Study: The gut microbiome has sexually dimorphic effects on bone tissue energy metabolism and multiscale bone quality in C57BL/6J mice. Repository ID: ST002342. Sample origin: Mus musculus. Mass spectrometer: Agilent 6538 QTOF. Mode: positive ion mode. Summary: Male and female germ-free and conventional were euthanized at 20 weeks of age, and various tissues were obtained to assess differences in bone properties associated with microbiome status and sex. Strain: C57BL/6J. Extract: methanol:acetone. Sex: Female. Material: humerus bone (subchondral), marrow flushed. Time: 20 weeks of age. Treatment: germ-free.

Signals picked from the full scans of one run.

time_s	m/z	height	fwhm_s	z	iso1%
406	102.951	1.0e4	123	-	-
409	278.074	1.3e4	20	1	15
409	276.094	9.2e3	10	-	-
413	480.338	6.8e3	5	-	-
415	570.346	1.3e4	10	1	29
416	568.330	1.2e5	8	1	37
416	590.311	4.1e4	10	1	34
416	604.326	1.8e4	8	2	55
416	303.643	1.2e4	8	-	-
417	524.361	1.2e5	7	1	27
417	544.330	4.2e4	8	1	33
417	546.344	3.9e4	7	1	24
417	566.317	9.9e3	11	1	35
417	184.070	8.7e3	15	-	-
417	240.095	6.7e3	14	-	-
419	522.348	5.5e4	8	1	29
419	281.658	1.6e4	7	2	32
419	114.955	9.7e3	147	-	-
420	280.649	7.7e3	7	-	-
421	104.104	1.2e5	12	1	5
421	520.331	3.7e4	8	1	27
421	312.021	2.0e4	10	-	-
421	542.311	1.2e4	11	-	-
421	111.510	8.1e3	10	-	-
421	279.642	7.3e3	7	-	-
421	314.027	6.5e3	11	-	-
423	496.331	2.8e5	7	1	26
423	518.318	7.9e4	11	1	29
423	267.642	4.0e4	8	2	31
423	148.529	1.0e4	11	-	-
423	580.281	7.9e3	7	-	-
423	118.915	7.9e3	45	-	-
424	494.319	7.3e3	11	-	-
425	510.383	6.5e3	7	-	-
427	508.366	2.0e4	7	1	35
428	626.342	1.2e4	8	-	-
428	273.661	6.8e3	7	-	-
431	482.353	3.2e4	7	1	25
431	504.336	7.9e3	8	-	-
434	141.953	6.6e3	75	-	-
439	648.352	8.5e3	7	2	54
439	115.975	7.4e3	169	-	-
443	138.097	3.2e4	14	-	-
444	162.916	7.9e3	84	-	-
446	204.884	6.9e3	75	-	-
449	214.915	1.7e4	78	-	-
451	188.914	2.2e4	87	-	-
451	670.365	6.4e3	7	2	63
454	231.905	6.5e3	29	-	-
455	101.948	7.1e4	755	-	-
455	138.097	3.1e4	52	-	-
457	114.914	8.3e3	65	-	-
458	123.962	6.8e3	210	-	-
459	111.940	8.7e3	75	-	-
462	230.884	1.4e4	97	-	-
466	109.940	9.3e4	260	-	-
466	110.067	1.8e4	65	-	-
469	141.953	7.4e3	86	-	-
470	120.968	7.1e3	29	-	-
472	115.956	7.3e3	22	-	-
484	107.947	7.5e3	198	-	-
489	113.961	1.3e4	215	-	-
502	122.961	8.7e4	264	-	-
502	126.961	6.4e3	48	-	-
503	138.101	2.3e4	11	-	-
513	138.097	2.5e4	34	-	-
522	112.954	1.0e4	219	-	-
533	138.101	2.3e4	15	-	-
543	108.957	6.3e3	170	-	-
553	138.097	2.1e4	25	-	-
556	104.104	1.5e4	10	-	-
611	138.097	1.7e4	20	-	-
631	138.101	1.6e4	26	1	13
647	136.927	7.1e3	368	-	-
650	156.887	8.2e3	293	-	-
653	124.082	1.9e5	11	-	-
660	124.963	6.5e3	132	-	-
673	124.082	1.7e5	14	-	-
680	118.919	6.3e3	369	-	-
713	138.097	1.2e4	80	-	-
714	124.082	1.5e5	29	-	-
800	138.101	8.1e3	11	-	-
812	124.082	1.1e5	25	-	-
850	124.082	9.7e4	25	-	-
867	124.086	9.5e4	10	-	-
871	124.082	8.7e4	8	-	-
897	124.086	8.3e4	10	-	-
920	124.086	7.6e4	12	-	-
947	124.086	7.1e4	38	-	-
1002	124.082	5.0e4	14	-	-
1067	106.001	6.8e4	441	-	-
1071	113.006	1.0e4	308	-	-
1091	120.964	6.5e3	22	-	-
1097	107.947	8.4e3	191	-	-
1117	131.999	2.4e4	293	-	-
1120	124.082	2.1e4	15	-	-
1120	113.961	1.5e4	204	-	-
1128	194.932	9.9e3	358	-	-
1132	122.961	9.2e4	221	-	-
1132	104.005	2.9e4	282	-	-
1134	109.940	1.0e5	221	-	-
1136	140.956	9.9e3	245	-	-
1139	120.964	8.3e3	147	-	-
1142	124.082	1.9e4	29	-	-
1142	123.962	7.8e3	168	-	-
1150	141.953	8.8e3	191	1	13
1153	112.954	1.3e4	208	-	-
1153	115.956	9.7e3	208	-	-
1154	124.086	1.7e4	35	-	-
1156	136.996	6.6e3	227	-	-
1158	100.928	1.1e4	200	-	-
1158	131.927	6.8e3	223	-	-
1194	124.086	1.8e4	16	-	-
1194	120.968	6.4e3	12	-	-
1244	124.086	1.7e4	11	-	-
1270	124.082	1.7e4	12	-	-
1323	192.941	6.8e3	22	-	-
1324	362.890	6.4e3	18	-	-
1326	107.965	5.3e4	29	-	-
1327	277.917	6.3e3	20	-	-
1331	124.082	1.8e6	23	1	8
1333	138.097	2.0e5	25	1	9
1333	152.115	2.5e4	26	1	17
1333	147.087	1.1e4	33	-	-
1334	166.128	1.9e4	25	-	-
1342	217.103	1.0e4	11	-	-
1348	243.936	1.4e4	42	-	-
1348	184.883	8.7e3	27	-	-
1352	437.183	8.0e3	11	-	-
1353	200.945	1.0e4	15	-	-
1356	284.326	1.3e4	56	-	-
1357	270.969	6.5e3	12	-	-
1360	200.950	1.1e4	49	-	-
1361	104.104	8.2e3	53	-	-
1361	336.918	6.8e3	19	-	-
1369	137.106	1.6e4	80	-	-
1369	218.915	7.4e3	113	-	-
1376	420.875	7.3e3	37	-	-
1378	216.918	2.3e4	98	-	-
1378	362.924	1.3e4	29	-	-
1384	540.878	7.5e3	90	-	-
1390	676.854	6.8e3	82	-	-
1391	336.918	7.5e3	31	-	-
1393	692.827	6.5e3	82	-	-
1394	760.812	6.3e3	83	-	-
1395	472.898	6.5e3	84	-	-
1397	362.924	1.6e4	16	-	-
1397	608.866	8.6e3	90	-	-
1398	420.882	6.9e3	37	-	-
1399	217.097	8.6e3	37	-	-
1406	362.917	1.6e4	29	-	-
1408	270.975	8.7e3	87	-	-
1409	138.101	4.3e4	7	-	-
1412	420.875	6.9e3	34	-	-
1447	138.097	2.7e4	30	-	-
1448	362.924	1.2e4	30	-	-
1455	270.975	8.0e3	26	-	-
1466	162.992	7.5e3	40	-	-
1472	362.917	1.0e4	14	-	-
